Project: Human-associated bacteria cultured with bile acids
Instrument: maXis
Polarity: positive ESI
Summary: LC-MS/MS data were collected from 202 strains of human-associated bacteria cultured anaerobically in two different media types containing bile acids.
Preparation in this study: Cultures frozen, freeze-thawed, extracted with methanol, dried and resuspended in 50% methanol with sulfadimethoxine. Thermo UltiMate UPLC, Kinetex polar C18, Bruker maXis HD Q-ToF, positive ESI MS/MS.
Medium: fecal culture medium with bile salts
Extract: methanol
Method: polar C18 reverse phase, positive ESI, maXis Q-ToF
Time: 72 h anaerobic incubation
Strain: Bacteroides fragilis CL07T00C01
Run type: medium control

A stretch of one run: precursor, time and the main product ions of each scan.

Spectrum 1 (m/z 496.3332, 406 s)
496.3322: 82, 453.2685: 17, 441.2138: 12, 294.8661: 19, 241.0671: 12, 226.9503: 100, 158.9642: 85, 147.1189: 12, 90.9765: 97, 83.0617: 28

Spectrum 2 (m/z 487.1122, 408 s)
485.2095: 18, 485.1097: 100, 484.4162: 12, 311.2872: 12, 302.8269: 12, 283.2579: 11, 255.2169: 16, 251.0877: 12, 226.9499: 14, 90.9774: 13

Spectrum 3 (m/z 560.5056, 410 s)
560.5023: 100, 558.4542: 9, 505.2270: 7, 305.1377: 8, 226.9516: 6, 224.8864: 10, 218.9989: 6, 177.0879: 6, 97.1067: 8, 90.9774: 18

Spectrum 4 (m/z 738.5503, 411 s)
738.5472: 100, 736.4891: 6, 735.4858: 6, 558.4882: 4, 310.9277: 4, 226.9495: 6, 200.9504: 5, 185.0721: 10, 184.0741: 44, 124.9994: 3

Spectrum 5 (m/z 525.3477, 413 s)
525.3515: 100, 523.6097: 12, 522.5974: 47, 481.2880: 11, 457.3143: 12, 320.8625: 17, 319.1277: 19, 315.9062: 13, 252.8754: 32, 184.8905: 28

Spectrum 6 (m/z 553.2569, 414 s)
553.2591: 100, 551.6266: 27, 551.3546: 5, 550.6301: 71, 550.3483: 5, 437.2596: 6, 298.3495: 5, 265.2748: 5, 264.2685: 53, 200.0941: 5

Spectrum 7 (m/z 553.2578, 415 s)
553.2565: 100, 551.6358: 27, 550.6265: 49, 419.1826: 5, 389.1812: 4, 266.2794: 6, 264.2675: 12, 252.9252: 3, 90.9745: 6, 84.0472: 4

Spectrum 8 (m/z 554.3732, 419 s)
554.3770: 100, 552.6330: 26, 551.6330: 67, 551.3530: 11, 282.2773: 10, 264.9280: 14, 264.2728: 34, 226.9523: 21, 216.9233: 22, 128.9539: 17

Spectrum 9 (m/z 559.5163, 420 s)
559.5185: 100, 543.4921: 9, 365.0771: 9, 358.1564: 10, 357.1494: 13, 282.2761: 9, 226.9567: 10, 224.2333: 10, 218.9207: 9, 158.9649: 12

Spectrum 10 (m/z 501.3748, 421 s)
501.3771: 71, 320.8640: 6, 298.9609: 6, 252.8736: 11, 226.9511: 25, 198.9799: 6, 191.0636: 6, 184.8887: 31, 158.9643: 65, 90.9770: 100

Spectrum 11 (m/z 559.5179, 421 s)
559.5189: 100, 352.9209: 10, 331.1923: 13, 286.1183: 10, 281.2937: 13, 266.2827: 10, 256.2231: 10, 226.9504: 21, 216.9326: 16, 200.9521: 16
